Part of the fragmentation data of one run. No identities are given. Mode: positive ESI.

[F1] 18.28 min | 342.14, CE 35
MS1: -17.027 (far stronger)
144.9158 | 4 / 162.8278 | 6 / 197.9903 | 3 / 247.2748 | 2 / 259.0242 | 5 / 270.9882 | 16 / 288.2792 | 10 / 288.9877 | 50 / 307.0799 | 9 / 324.3605 | 28 / 325.1007 | 100

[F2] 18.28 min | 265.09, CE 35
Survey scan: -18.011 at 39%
126.9723 | 29 / 180.9983 | 62 / 188.9990 | 62 / 201.2277 | 24 / 202.9140 | 27 / 204.2539 | 24 / 204.9223 | 29 / 211.0143 | 47 / 219.0923 | 100 / 222.8684 | 35 / 229.0776 | 27 / 234.8970 | 91 / 236.9988 | 74 / 247.2680 | 65

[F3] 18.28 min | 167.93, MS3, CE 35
109.8788 | 100 / 122.1912 | 2 / 123.9401 | 2 / 125.9288 | 66 / 126.9755 | 3 / 137.9991 | 16 / 139.9165 | 5 / 149.9326 | 32

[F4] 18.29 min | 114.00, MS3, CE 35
71.8900 | 3 / 95.8992 | 100

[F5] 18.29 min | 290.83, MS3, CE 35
128.0935 | 100 / 197.2121 | 24 / 210.9010 | 27 / 227.2014 | 27 / 243.1599 | 85 / 273.2112 | 46 / 276.2925 | 41

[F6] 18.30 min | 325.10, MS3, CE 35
144.8577 | 9 / 163.0246 | 4 / 199.1373 | 3 / 217.2119 | 7 / 223.0630 | 5 / 234.9221 | 7 / 258.8877 | 7 / 271.0706 | 11 / 288.8998 | 100 / 307.0987 | 20

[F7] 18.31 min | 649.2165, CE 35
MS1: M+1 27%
253.0529 | 5 / 258.7765 | 5 / 289.0865 | 28 / 325.0325 | 100 / 396.7185 | 7 / 477.4507 | 7 / 478.2587 | 11 / 485.6982 | 5 / 531.7757 | 8 / 537.9708 | 7 / 558.5554 | 13 / 559.2596 | 11 / 601.2425 | 4 / 619.0290 | 6

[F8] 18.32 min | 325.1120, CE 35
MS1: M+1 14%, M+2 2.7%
164.9818 | 16 / 215.1070 | 9 / 229.0053 | 19 / 236.9734 | 21 / 255.1957 | 23 / 261.0685 | 22 / 270.0782 | 12 / 272.9641 | 33 / 282.9650 | 12 / 288.8081 | 20 / 290.3082 | 28 / 291.0336 | 100 / 309.0663 | 83 / 320.6562 | 14

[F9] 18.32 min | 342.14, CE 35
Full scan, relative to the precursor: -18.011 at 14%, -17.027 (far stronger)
162.9583 | 5 / 258.2092 | 5 / 269.0177 | 3 / 271.1178 | 2 / 288.7257 | 48 / 307.1102 | 11 / 312.2714 | 4 / 324.2639 | 16 / 325.0187 | 100

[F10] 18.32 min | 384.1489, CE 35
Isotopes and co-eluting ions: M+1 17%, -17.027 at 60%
176.0227 | 7 / 204.8917 | 17 / 271.0387 | 10 / 282.0532 | 9 / 293.8648 | 41 / 324.9335 | 100 / 336.2936 | 5 / 338.1790 | 19 / 340.1351 | 8 / 349.1296 | 15 / 361.1203 | 7 / 365.3614 | 6 / 366.2992 | 32 / 375.8558 | 8

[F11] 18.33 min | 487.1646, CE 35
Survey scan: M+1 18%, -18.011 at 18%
162.8618 | 11 / 272.0896 | 12 / 290.0530 | 8 / 307.8470 | 9 / 325.0901 | 57 / 325.9620 | 100 / 362.2177 | 46 / 374.1887 | 11 / 399.2087 | 9 / 416.9060 | 16 / 434.0777 | 11 / 452.1624 | 13 / 469.4173 | 14 / 470.4940 | 18

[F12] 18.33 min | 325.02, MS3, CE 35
145.0803 | 3 / 162.4515 | 7 / 199.2325 | 6 / 223.2202 | 5 / 247.0176 | 5 / 253.0747 | 18 / 258.6886 | 7 / 270.9410 | 19 / 288.8851 | 100 / 307.1335 | 3

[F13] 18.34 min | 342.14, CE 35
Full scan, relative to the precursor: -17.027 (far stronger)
127.0115 | 7 / 145.0072 | 5 / 179.8055 | 2 / 244.2131 | 2 / 246.9941 | 2 / 252.0887 | 3 / 259.2585 | 2 / 271.0329 | 7 / 288.7362 | 39 / 296.3212 | 3 / 307.0677 | 8 / 309.8181 | 4 / 314.2229 | 3 / 324.8224 | 100

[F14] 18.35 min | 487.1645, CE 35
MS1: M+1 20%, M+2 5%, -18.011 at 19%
254.2001 | 3 / 271.1037 | 3 / 272.2072 | 4 / 288.7271 | 8 / 289.8673 | 11 / 325.0479 | 52 / 325.9568 | 100 / 362.3438 | 9 / 367.8356 | 4 / 398.0166 | 8 / 440.3145 | 6 / 452.1181 | 14 / 470.1427 | 12 / 478.7453 | 3

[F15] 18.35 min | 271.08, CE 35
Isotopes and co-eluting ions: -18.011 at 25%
127.0044 | 29 / 144.9724 | 12 / 181.0085 | 11 / 193.0017 | 15 / 195.0987 | 8 / 205.0715 | 8 / 207.1483 | 14 / 211.0840 | 18 / 223.0882 | 16 / 225.0677 | 19 / 235.1003 | 29 / 241.0974 | 19 / 243.1095 | 17 / 253.0718 | 100

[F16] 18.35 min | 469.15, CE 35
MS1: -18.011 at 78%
199.2567 | 4 / 246.9274 | 4 / 258.9416 | 13 / 271.0492 | 21 / 289.0066 | 27 / 307.0583 | 53 / 324.9257 | 95 / 379.4580 | 9 / 402.8422 | 7 / 413.8447 | 4 / 415.1653 | 26 / 433.0962 | 22 / 451.0992 | 100 / 460.2519 | 4

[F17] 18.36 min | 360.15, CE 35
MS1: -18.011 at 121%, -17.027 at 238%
162.9151 | 5 / 179.9988 | 5 / 198.0665 | 4 / 258.8804 | 2 / 288.9720 | 9 / 307.0015 | 2 / 324.3829 | 19 / 325.0658 | 100 / 332.2460 | 3 / 342.0777 | 22 / 343.0257 | 8

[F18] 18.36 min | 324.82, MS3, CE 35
105.0665 | 13 / 120.1117 | 11 / 162.8765 | 12 / 222.7468 | 24 / 258.4920 | 18 / 288.6142 | 100 / 294.2896 | 56 / 307.2192 | 28

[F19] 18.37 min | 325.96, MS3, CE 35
254.0055 | 21 / 288.9934 | 21 / 290.1139 | 100

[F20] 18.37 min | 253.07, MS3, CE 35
122.9581 | 16 / 133.0434 | 17 / 148.9920 | 24 / 161.0887 | 34 / 164.9552 | 21 / 177.3023 | 25 / 189.1088 | 61 / 193.0984 | 78 / 205.0175 | 62 / 207.1733 | 100 / 209.1041 | 27 / 223.0476 | 47 / 225.1488 | 33 / 235.0557 | 80

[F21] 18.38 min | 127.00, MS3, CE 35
70.9883 | 17 / 81.0273 | 27 / 98.7004 | 85 / 108.8604 | 100

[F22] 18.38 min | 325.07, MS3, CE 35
144.6490 | 12 / 162.9386 | 34 / 217.0040 | 5 / 246.6912 | 3 / 252.4814 | 8 / 253.1569 | 12 / 258.7186 | 5 / 271.1255 | 57 / 288.7783 | 100

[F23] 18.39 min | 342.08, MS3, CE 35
144.5754 | 21 / 163.1393 | 19 / 259.0681 | 7 / 268.3495 | 11 / 277.9896 | 7 / 282.1219 | 9 / 288.8094 | 30 / 294.1199 | 10 / 295.7643 | 15 / 306.6776 | 7 / 312.1945 | 21 / 313.8445 | 8 / 324.2057 | 100 / 325.1998 | 34

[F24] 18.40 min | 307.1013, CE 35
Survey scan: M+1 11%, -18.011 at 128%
126.9945 | 6 / 144.9010 | 16 / 162.9515 | 12 / 198.9852 | 6 / 211.0065 | 6 / 228.9612 | 11 / 241.1079 | 8 / 243.1067 | 9 / 253.0643 | 11 / 259.0848 | 8 / 261.1768 | 14 / 271.0572 | 47 / 279.0638 | 10 / 289.1046 | 100

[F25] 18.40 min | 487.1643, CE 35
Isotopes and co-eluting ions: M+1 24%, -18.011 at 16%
272.0461 | 29 / 288.0656 | 10 / 288.9107 | 10 / 290.1631 | 36 / 325.0160 | 100 / 325.9616 | 71 / 362.2249 | 77 / 398.4595 | 8 / 417.0042 | 11 / 434.0628 | 10 / 451.9637 | 29 / 469.1987 | 11 / 470.3581 | 45 / 478.5850 | 9

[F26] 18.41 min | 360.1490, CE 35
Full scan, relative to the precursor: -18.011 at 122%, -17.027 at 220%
162.8835 | 4 / 180.0095 | 5 / 198.0667 | 3 / 258.7129 | 3 / 270.1381 | 2 / 288.8492 | 8 / 324.8843 | 100 / 332.2241 | 4 / 342.0692 | 24 / 343.0773 | 5

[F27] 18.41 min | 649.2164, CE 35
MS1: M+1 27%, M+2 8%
288.7823 | 26 / 289.8892 | 14 / 324.9102 | 72 / 325.9869 | 100 / 379.9182 | 15 / 470.2238 | 20 / 479.2914 | 36 / 480.2256 | 12 / 486.8163 | 14 / 488.1722 | 38 / 524.3393 | 13 / 531.2337 | 18 / 631.5309 | 23 / 632.4165 | 34

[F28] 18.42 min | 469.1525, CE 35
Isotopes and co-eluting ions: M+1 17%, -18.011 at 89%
145.0483 | 9 / 270.9095 | 24 / 289.0529 | 28 / 307.0172 | 67 / 325.2219 | 26 / 379.1230 | 11 / 385.0990 | 9 / 405.0985 | 5 / 415.0770 | 18 / 432.8391 | 11 / 433.7202 | 10 / 449.7690 | 6 / 451.0798 | 100 / 460.3082 | 13

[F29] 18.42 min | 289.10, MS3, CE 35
110.8361 | 10 / 126.8717 | 46 / 173.1162 | 6 / 199.1494 | 16 / 207.0465 | 13 / 210.9533 | 9 / 227.0860 | 14 / 229.2335 | 18 / 241.2074 | 11 / 246.9078 | 6 / 253.0252 | 16 / 259.0689 | 18 / 260.9773 | 35 / 270.9849 | 100

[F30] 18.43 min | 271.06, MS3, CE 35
108.9342 | 18 / 126.9263 | 30 / 131.1178 | 19 / 168.9249 | 18 / 172.8749 | 25 / 181.1351 | 32 / 188.8929 | 16 / 197.3943 | 19 / 205.1202 | 19 / 206.9807 | 42 / 210.9370 | 29 / 240.8687 | 18 / 243.2178 | 23 / 252.8830 | 100

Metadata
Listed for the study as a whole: food metagenome, blank sample
Instrument: LTQ-FT (Thermo Fisher Scientific)
Sample: food: Honey; organism: food metagenome
Study: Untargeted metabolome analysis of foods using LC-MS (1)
